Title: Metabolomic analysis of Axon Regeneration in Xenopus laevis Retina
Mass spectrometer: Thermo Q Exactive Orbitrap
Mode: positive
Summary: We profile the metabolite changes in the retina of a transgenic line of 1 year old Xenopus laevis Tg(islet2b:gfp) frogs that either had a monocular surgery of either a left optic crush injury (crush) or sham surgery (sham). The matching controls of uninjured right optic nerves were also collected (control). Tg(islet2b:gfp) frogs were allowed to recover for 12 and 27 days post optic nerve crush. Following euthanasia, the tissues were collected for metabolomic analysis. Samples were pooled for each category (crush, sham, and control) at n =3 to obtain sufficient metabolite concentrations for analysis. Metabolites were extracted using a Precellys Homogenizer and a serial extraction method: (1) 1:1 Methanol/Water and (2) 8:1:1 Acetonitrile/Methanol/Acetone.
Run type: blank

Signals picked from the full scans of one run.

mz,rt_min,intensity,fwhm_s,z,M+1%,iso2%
90.9771,0.17,9.8e5,46,-,-,-
110.5219,0.17,8.7e5,6,-,-,-
389.2504,0.19,3.7e5,8,-,-,-
157.0834,0.19,3.4e5,9,-,-,-
576.4101,0.19,2.6e5,5,-,-,-
143.5396,0.21,3.4e5,11,-,-,-
103.0586,0.21,3.2e5,51,-,-,-
580.1639,0.21,3.2e5,8,-,-,-
120.5674,0.21,3.1e5,16,-,-,-
125.0544,0.21,2.4e5,11,-,-,-
391.2836,0.24,3.2e5,19,-,-,-
138.0661,0.24,2.8e5,10,-,-,-
184.0646,0.26,4.1e5,16,-,-,-
94.0520,0.26,2.9e5,14,-,-,-
94.0698,0.28,6.0e5,41,-,-,-
91.8624,0.30,3.3e5,8,-,-,-
164.9671,0.36,4.9e5,18,-,-,-
389.2506,0.36,4.8e5,11,-,-,-
135.0716,0.36,4.8e5,18,-,-,-
678.4777,0.36,3.7e5,29,-,-,-
361.3652,0.36,3.5e5,16,-,-,-
240.0274,0.36,3.5e5,18,-,-,-
154.1337,0.36,3.0e5,18,-,-,-
142.1226,0.38,3.4e5,34,-,-,-
229.5497,0.40,5.0e5,18,-,-,-
139.0400,0.40,4.0e5,14,-,-,-
405.0527,0.40,3.8e5,18,-,-,-
181.0142,0.40,3.7e5,9,-,-,-
211.5667,0.40,3.6e5,13,-,-,-
125.0251,0.40,3.1e5,13,-,-,-
196.0083,0.40,2.9e5,20,-,-,-
228.0463,0.40,2.8e5,24,-,-,-
488.3576,0.40,2.4e5,9,-,-,-
147.9772,0.43,3.8e5,33,-,-,-
394.3522,0.43,3.5e5,19,-,-,-
602.2365,0.43,3.5e5,42,-,-,-
296.2428,0.43,3.2e5,8,-,-,-
328.2534,0.43,2.8e5,11,-,-,-
210.0551,0.45,9.3e5,9,-,-,-
169.0260,0.45,6.3e5,20,-,-,-
